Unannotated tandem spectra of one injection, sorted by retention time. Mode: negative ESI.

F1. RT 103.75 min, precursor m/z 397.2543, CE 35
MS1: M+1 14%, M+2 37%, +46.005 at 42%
strong (>30%): 379.1677 343.3181
medium (5-30%): 361.2304 357.3224 355.4062 353.3240 351.3791 337.1123 335.1167 320.8918 313.2242 299.2538 215.1541
weak (<5%): 369.4276 358.8309 333.3684 329.1040 311.2438 283.2178 264.8516 257.2022 228.0177 213.2077 205.2302 151.1076

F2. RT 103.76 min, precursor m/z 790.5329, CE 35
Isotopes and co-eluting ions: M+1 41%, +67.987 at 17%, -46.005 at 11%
strong (>30%): 771.9655 728.4208 537.2474
medium (5-30%): 776.7609 769.5218 757.8218 754.6861 748.7072 746.5201 745.7300 744.4523 732.0854 726.5023 716.0591 706.4824 692.2113 690.6215 674.7545 617.3872 613.9493 590.4086 583.3709 535.4084 523.4571 519.0001 518.3519 476.4007 427.6874

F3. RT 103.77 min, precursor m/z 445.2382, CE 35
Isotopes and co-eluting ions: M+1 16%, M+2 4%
strong (>30%): 400.4469 381.0396
medium (5-30%): 427.2430 409.3983 408.4153 407.4517 401.4189 399.0091 389.0812 331.3994 292.2236
weak (<5%): 441.3933 429.0912 413.4055 390.4180 387.4394 373.1373 357.3445 354.2141 343.3136 333.2540 277.2358 237.2233

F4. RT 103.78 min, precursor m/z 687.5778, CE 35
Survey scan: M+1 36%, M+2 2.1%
strong (>30%): 641.6976
weak (<5%): 669.3721 659.4861

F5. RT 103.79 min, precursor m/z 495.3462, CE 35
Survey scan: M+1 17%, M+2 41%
strong (>30%): 431.1155
medium (5-30%): 479.1789 477.5257 451.3563
weak (<5%): 478.3316 459.4524 449.4302 434.5098 421.4411 339.1066 243.1167

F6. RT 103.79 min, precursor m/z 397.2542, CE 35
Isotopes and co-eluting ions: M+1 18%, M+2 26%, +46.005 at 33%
strong (>30%): 379.2772 353.1924 343.3901 325.3555
medium (5-30%): 365.3040 361.4413 355.3476 354.1170 335.2347 313.2809 283.2559 255.1890 239.0615
weak (<5%): 359.0258 315.2108 312.0339 311.2338 295.1924 269.2761 216.9784 177.0312 170.8609 164.2031

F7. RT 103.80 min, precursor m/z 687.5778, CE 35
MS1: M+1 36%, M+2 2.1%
strong (>30%): 642.7704
medium (5-30%): 672.5630 670.2950 641.6723 534.0530
weak (<5%): 673.4202 660.6989 651.9321 650.4851 646.7640 644.2812 627.6802 600.6226 581.0029 541.3992 480.7108 436.4764

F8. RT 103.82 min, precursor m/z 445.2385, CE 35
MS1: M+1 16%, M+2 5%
strong (>30%): 400.3232 381.1023
medium (5-30%): 429.2859 427.3729 413.3728 409.1869 408.3173 407.4065 401.3535 389.4656 364.9358 355.7554 255.0933
weak (<5%): 439.3879 437.2307 426.3139 417.1458 415.3388 414.1164 406.0681 386.2954 382.3442 340.2654 331.3220 277.2332 264.8936 247.1223 192.1274

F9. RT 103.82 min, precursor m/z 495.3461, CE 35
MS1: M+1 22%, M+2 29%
strong (>30%): 477.4413 431.1126
medium (5-30%): 479.3869 478.4641 476.3709 451.3910
weak (<5%): 480.2208 459.1951 453.7258 449.1997 423.3988 410.0656

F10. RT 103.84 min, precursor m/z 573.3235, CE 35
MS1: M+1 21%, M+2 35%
strong (>30%): 519.4732
weak (<5%): 555.6700 529.3624

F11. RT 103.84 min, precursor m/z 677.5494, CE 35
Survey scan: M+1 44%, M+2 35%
strong (>30%): 659.2872 633.6444 630.6741 617.5165 612.8813 592.9757 423.5137
medium (5-30%): 659.8963 650.1332 649.4927 641.3588 631.3012 623.5939 615.6390 613.4927 611.1028 579.5734 551.4680 547.5921 493.0842 469.5443 453.2308 452.2117 451.4116 348.0839 335.3514 269.2302 262.1462

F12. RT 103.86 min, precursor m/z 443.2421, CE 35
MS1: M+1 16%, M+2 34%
strong (>30%): 407.4790 399.2978
medium (5-30%): 437.3846 425.4264 424.4680 402.6514 398.3508 397.6797 389.2632 387.4021 381.3768 371.4189 353.4347 290.8414
weak (<5%): 427.3239 414.3894 406.2239 400.1772 384.2949 369.9161 369.2248 362.9482 351.2805 341.2911 337.3645 335.1146 279.2652 143.9406

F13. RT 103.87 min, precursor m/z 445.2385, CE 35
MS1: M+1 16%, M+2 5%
strong (>30%): 400.4008 381.0999
medium (5-30%): 427.5042 426.4822 412.2474 409.2740 408.2394 407.2499 401.3195 383.4335 372.7797 341.0620
weak (<5%): 439.2484 429.3307 418.4456 417.2376 413.3505 390.9804 389.1058 357.4073 356.3735 331.3017 300.9233 277.0264 260.2989 226.8878 193.1339 188.2323

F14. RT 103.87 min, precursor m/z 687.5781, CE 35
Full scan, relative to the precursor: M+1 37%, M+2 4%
strong (>30%): 641.6962
weak (<5%): 670.4131 669.4312 643.4400

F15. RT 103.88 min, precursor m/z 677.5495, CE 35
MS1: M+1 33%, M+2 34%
strong (>30%): 659.7684 658.9394 647.4005 641.9297 634.0601 633.2294 615.7203 613.2354 593.0389 534.5699 531.5804 521.6494 453.5013 451.2131
medium (5-30%): 660.5848 639.2515 631.3167 623.4125 621.4440 611.5479 607.6974 585.6801 562.3478 559.4685 543.6182 434.5264 366.2595 355.1182

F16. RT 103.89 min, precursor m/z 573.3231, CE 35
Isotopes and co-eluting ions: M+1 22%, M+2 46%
strong (>30%): 519.5131
weak (<5%): 529.2326

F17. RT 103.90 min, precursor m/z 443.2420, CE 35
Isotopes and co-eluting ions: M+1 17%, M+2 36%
strong (>30%): 407.3916 399.3877
medium (5-30%): 425.3858 423.2896 414.1495 400.6922 397.4238 389.4688 381.4278 371.4143 361.1855 355.1724 339.3151 335.3436 323.8933 310.3841 291.1421 244.2011 231.2007
weak (<5%): 441.3203 428.1417 415.4260 405.4475 390.3878 369.3199 353.3781 349.0815 213.2089

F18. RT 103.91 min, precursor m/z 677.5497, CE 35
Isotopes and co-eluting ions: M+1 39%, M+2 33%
strong (>30%): 659.7026 641.0281 633.8882 633.2260 631.3777 623.4736 615.7008 612.8730 609.0554 593.2819 559.3655 423.2666
medium (5-30%): 655.0046 645.4384 639.3704 578.2490 535.5965 522.1202 521.4798 509.5558 508.7101 505.7446 497.6682 493.6614 489.0964 483.3121 454.3283 232.0678

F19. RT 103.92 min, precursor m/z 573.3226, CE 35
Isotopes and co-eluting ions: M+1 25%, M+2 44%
strong (>30%): 519.4437
weak (<5%): 555.2915

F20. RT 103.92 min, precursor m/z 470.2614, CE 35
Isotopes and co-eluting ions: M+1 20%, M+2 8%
strong (>30%): 451.3518 426.4126
medium (5-30%): 455.3785 453.2376 452.3460
weak (<5%): 456.3395 434.2527 427.8004 416.0060 409.4935 407.3097 399.2145 380.3199 344.0472 341.3592 334.3355 307.1614 280.7085

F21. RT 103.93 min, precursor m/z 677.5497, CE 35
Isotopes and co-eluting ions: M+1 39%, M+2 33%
strong (>30%): 664.4598 661.0864 659.8741 642.4633 632.3999 615.7792 597.2350 587.5803 535.2678 451.5214 437.0896 436.1657
medium (5-30%): 647.3204 643.9230 635.6983 634.6411 628.4985 622.2694 617.0752 614.0679 604.0096 524.4505 514.6252 508.7979 453.3532 435.1221 379.2322 369.0938

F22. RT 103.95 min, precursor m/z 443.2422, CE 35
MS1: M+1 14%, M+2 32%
strong (>30%): 399.3615
medium (5-30%): 435.3018 424.8855 423.1463 415.7592 406.1060 401.4748 398.3466 397.4817 387.4047 383.2482 381.4376 379.4059 370.3904 358.0975 353.2837 327.2396 319.2537 303.9648 247.0782 209.1842
weak (<5%): 386.2226 335.2415 305.2001 257.2075 183.0942 177.1295 131.1730

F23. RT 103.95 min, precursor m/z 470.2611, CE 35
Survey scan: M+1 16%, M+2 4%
strong (>30%): 452.3454 451.3680 426.3085
medium (5-30%): 453.3981 438.1878 425.4170 416.3387 407.1560
weak (<5%): 456.4012 455.3369 440.2046 427.0447 424.5178 423.5121 414.2104 408.3388 389.8323 373.1040 332.6519 317.2653

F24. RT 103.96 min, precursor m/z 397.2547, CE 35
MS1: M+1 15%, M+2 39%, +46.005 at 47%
strong (>30%): 343.3771 325.2936
medium (5-30%): 383.3901 377.2272 361.0889 359.4327 353.2702 351.3104 337.3904 335.4064 313.3650
weak (<5%): 310.3560 262.2538 217.0618 213.2338 167.0340 136.9032 135.0790

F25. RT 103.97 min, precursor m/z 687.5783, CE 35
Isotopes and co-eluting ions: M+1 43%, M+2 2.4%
strong (>30%): 642.8473
medium (5-30%): 672.8997 642.1657
weak (<5%): 645.4666 628.5552 626.6188 393.9916 280.0811

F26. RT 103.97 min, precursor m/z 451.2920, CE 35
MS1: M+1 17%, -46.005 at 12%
strong (>30%): 405.4315
medium (5-30%): 433.2756

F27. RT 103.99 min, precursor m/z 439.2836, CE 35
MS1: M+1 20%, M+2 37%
strong (>30%): 421.4390 420.6773 409.8474 403.3023 377.4402
medium (5-30%): 424.4552 412.3302 393.4260 383.1130 381.7428 380.9701 379.4515 375.7135 367.3910 360.1675 353.3624 350.3107 341.1444 323.2028 307.2183 297.3011 269.1240 263.1956 257.1292 253.2322 245.2973 227.0123 174.0000

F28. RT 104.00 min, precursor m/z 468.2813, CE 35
strong (>30%): 451.3163 426.1578
medium (5-30%): 456.2563 455.2709 452.4152
weak (<5%): 454.2739 441.6718 427.0586 415.9293 408.3249 399.3996 398.3704 205.1726

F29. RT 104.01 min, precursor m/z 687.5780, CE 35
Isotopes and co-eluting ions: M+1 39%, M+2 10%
strong (>30%): 642.6992
medium (5-30%): 603.8871
weak (<5%): 672.0114 670.6751 656.2438 652.3177 643.9503 581.1035 422.2709 346.8292

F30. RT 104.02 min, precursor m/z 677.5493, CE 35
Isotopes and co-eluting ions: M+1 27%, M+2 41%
strong (>30%): 647.6078 635.4228 381.1927
medium (5-30%): 665.5316 664.4430 661.3566 660.6127 649.0757 643.4297 632.6832 623.4400 618.9289 617.7285 616.6185 604.8795 599.9521 579.5633 578.5721 575.5377 565.5895 490.4448 489.4685 480.2215 429.4808 425.4688 341.3739 299.2394 271.3069

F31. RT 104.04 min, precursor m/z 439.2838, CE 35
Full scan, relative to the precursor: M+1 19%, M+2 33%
strong (>30%): 420.8685 412.1620 403.4244 395.0842 393.2417 367.2623 357.2877 340.2862 296.3529
medium (5-30%): 430.2015 422.1863 411.2319 397.4908 395.7535 385.0795 384.3853 376.4319 363.6873 355.0236 354.3232 349.4161 329.3026 308.2139 287.3334 270.8976 252.0941 227.1395 195.8146

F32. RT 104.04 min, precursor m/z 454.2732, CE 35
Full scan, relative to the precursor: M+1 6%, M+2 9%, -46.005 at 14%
strong (>30%): 408.3595
medium (5-30%): 407.3124

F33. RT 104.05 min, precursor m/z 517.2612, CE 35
strong (>30%): 463.4472
medium (5-30%): 499.2006 475.5552 461.3934 389.1909
weak (<5%): 502.6940 501.4567 489.4634 473.2842 471.1943 383.4478 365.3210

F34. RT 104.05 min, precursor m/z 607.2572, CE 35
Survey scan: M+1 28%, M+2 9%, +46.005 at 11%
strong (>30%): 575.2070 563.5225 531.4194 487.3924
medium (5-30%): 589.8171 589.0352 562.5366 561.3798 545.5529 519.4505 504.5704
weak (<5%): 579.4207 570.5828 568.7562 564.9915 553.4379 549.4767 547.3078 534.5366

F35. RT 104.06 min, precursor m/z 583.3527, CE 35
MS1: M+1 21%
strong (>30%): 566.4383 565.6179 547.3414 545.3762 539.5458 537.3682 536.5303 521.6568 511.4367
medium (5-30%): 564.6503 527.4600 525.3032 519.6306 498.6829 495.4601 485.7532 456.1725 455.2033 433.7044 425.3432 397.2245 395.3651 391.1151 344.0830 313.1375 312.2261 271.1818 241.2470

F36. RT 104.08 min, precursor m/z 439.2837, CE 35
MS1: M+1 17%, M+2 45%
strong (>30%): 421.4615
medium (5-30%): 423.3713 420.3938 403.4409 401.0634 393.3587 381.2036 379.4640 376.8235 353.2182 351.0968 349.1272 341.1353 333.3625 330.1707 327.1399 286.1750 285.1443 281.1772 209.2133 200.2383 185.0406 173.2162
weak (<5%): 396.7208 365.0632 295.1412 221.0450 189.0683

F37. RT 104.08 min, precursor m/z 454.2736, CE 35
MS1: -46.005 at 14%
strong (>30%): 408.3727
medium (5-30%): 407.3221
weak (<5%): 436.1518

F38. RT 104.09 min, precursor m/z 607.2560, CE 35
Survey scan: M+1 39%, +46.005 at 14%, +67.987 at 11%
strong (>30%): 575.2874 563.5116 531.3057 487.4580
medium (5-30%): 589.5627 571.0764 565.5217 562.5847 561.7558 553.4217 549.4793 534.4587 519.4271 518.6306 459.4473
weak (<5%): 591.5591 560.9802 547.1755 545.1780 539.3823 533.3188 532.6633 515.3729 503.3101 485.1688 455.1418 419.2430 360.4374

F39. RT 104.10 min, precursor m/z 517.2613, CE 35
strong (>30%): 463.3898
medium (5-30%): 502.6771 501.5384 499.0225 475.2015 473.3732 461.3529
weak (<5%): 483.0729 471.1604 347.3866

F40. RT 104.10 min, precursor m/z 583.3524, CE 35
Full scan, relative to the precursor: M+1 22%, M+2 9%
strong (>30%): 565.0320 555.4948 546.8363 539.4888 529.0200 526.2720 507.1900 498.9311 487.7808 481.3633 314.3280
medium (5-30%): 568.3328 554.8307 544.2648 540.4105 523.3964 522.5323 520.5712 505.3196 494.7509 491.5253 480.5710 444.2432 429.2861 423.6976 327.1885 241.2495 194.1716

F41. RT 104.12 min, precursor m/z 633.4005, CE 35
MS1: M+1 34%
strong (>30%): 597.3284
medium (5-30%): 615.4110 589.4985 565.3521 224.9271
weak (<5%): 614.7134 610.3469 587.6637 577.5001 575.0878 535.5942 513.3790 505.6664 421.2562 407.2988 399.1558 387.4340

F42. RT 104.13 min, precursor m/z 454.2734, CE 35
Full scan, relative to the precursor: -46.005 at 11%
strong (>30%): 408.3819
weak (<5%): 435.7089

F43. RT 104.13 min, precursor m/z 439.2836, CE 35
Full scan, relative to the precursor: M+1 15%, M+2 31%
strong (>30%): 423.5098 397.4692 379.2223 347.2636
medium (5-30%): 428.9181 426.2705 422.7411 421.1759 414.4743 413.2647 405.0001 398.2331 396.2601 385.3978 367.3990 356.9845 353.4063 339.3318 314.9378 309.3282 300.3221 284.2576 272.2721 221.0090 172.8446 156.8988
weak (<5%): 277.3378 257.0435

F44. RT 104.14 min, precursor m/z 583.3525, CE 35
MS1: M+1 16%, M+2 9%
strong (>30%): 568.1989 565.4788 540.8925 539.5225 537.8024 537.0507 519.6573 337.2327
medium (5-30%): 568.9189 566.4831 556.3699 551.6340 547.4061 535.2518 528.4899 525.2596 499.1252 491.4185 480.3063 453.3271 396.3860 387.3862 361.1678 360.3231 341.4117 329.9426 324.6857 293.2078

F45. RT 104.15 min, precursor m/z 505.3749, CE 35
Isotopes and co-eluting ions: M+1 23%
strong (>30%): 459.4715
medium (5-30%): 461.4678
weak (<5%): 487.6537 487.0297 449.3958 351.3958

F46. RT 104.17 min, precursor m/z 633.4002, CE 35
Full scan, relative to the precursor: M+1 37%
strong (>30%): 597.3513
medium (5-30%): 615.5681 614.4181 598.1485 589.0881 579.5700 565.5956 224.8557 179.0328
weak (<5%): 631.1852 618.5953 616.4301 601.8718 598.7915 589.8135 587.6090 585.4980 563.1514 549.3735 545.5854 529.5405 413.0578 407.8401 333.2300 332.1547 313.2314 304.8811 284.0969

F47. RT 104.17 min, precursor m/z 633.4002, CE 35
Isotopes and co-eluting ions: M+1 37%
strong (>30%): 598.4743
medium (5-30%): 617.7575 616.3216 615.6046 604.4485 596.4540 591.5941 590.5229 589.4841 578.7403 574.1235 532.6224 488.1447 224.9849
weak (<5%): 606.6337 588.1876 554.2117 551.1694 547.7518 494.2949 439.2679 408.4532 380.2000 359.0969 339.1336 316.1733 293.2621 239.8763

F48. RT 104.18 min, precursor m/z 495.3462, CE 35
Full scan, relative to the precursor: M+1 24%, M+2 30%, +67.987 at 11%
strong (>30%): 431.0650
medium (5-30%): 478.5333 477.4292 459.2893 451.2496 449.3454
weak (<5%): 480.3034 479.4290 476.5353 452.0338 433.4532 285.3578 221.2229

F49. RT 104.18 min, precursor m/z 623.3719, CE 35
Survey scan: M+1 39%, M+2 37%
strong (>30%): 605.3373 604.4756 580.4263 579.2619 561.5010 530.1113 493.4205
medium (5-30%): 621.1866 606.1437 587.8278 581.4003 565.5913 564.9475 563.7351 560.5956 555.2665 550.6189 539.0992 535.2657 531.2513 519.3351 489.2322 465.3694 431.4379 413.4125 394.3815 368.9835 349.1279

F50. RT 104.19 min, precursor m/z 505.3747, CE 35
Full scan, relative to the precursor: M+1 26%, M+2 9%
strong (>30%): 459.5288
medium (5-30%): 469.3155 461.3648
weak (<5%): 487.5009 463.7133 449.3059

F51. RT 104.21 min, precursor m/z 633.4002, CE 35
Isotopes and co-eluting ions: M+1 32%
strong (>30%): 597.4160 224.8978
medium (5-30%): 616.3806 615.6797 614.9952 589.4765 556.9282 481.3364 407.2176
weak (<5%): 605.6867 603.2370 595.4660 594.3097 588.7498 588.0323 579.5851 571.5487 566.1448 545.3603 532.5105 516.3962 515.5050 478.5613 438.9974 408.3203 359.2220 271.3276 248.9419

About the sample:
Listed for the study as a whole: Petroselinum crispum, blank sample
Mass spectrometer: LTQ-FT (Thermo Fisher Scientific)
Sample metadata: organism: Petroselinum crispum; treatment: cultivation shelf grown, 34S labeled; cultivar: Paramount; tissue: root
Project: LC-MS analysis of parsley
Accession: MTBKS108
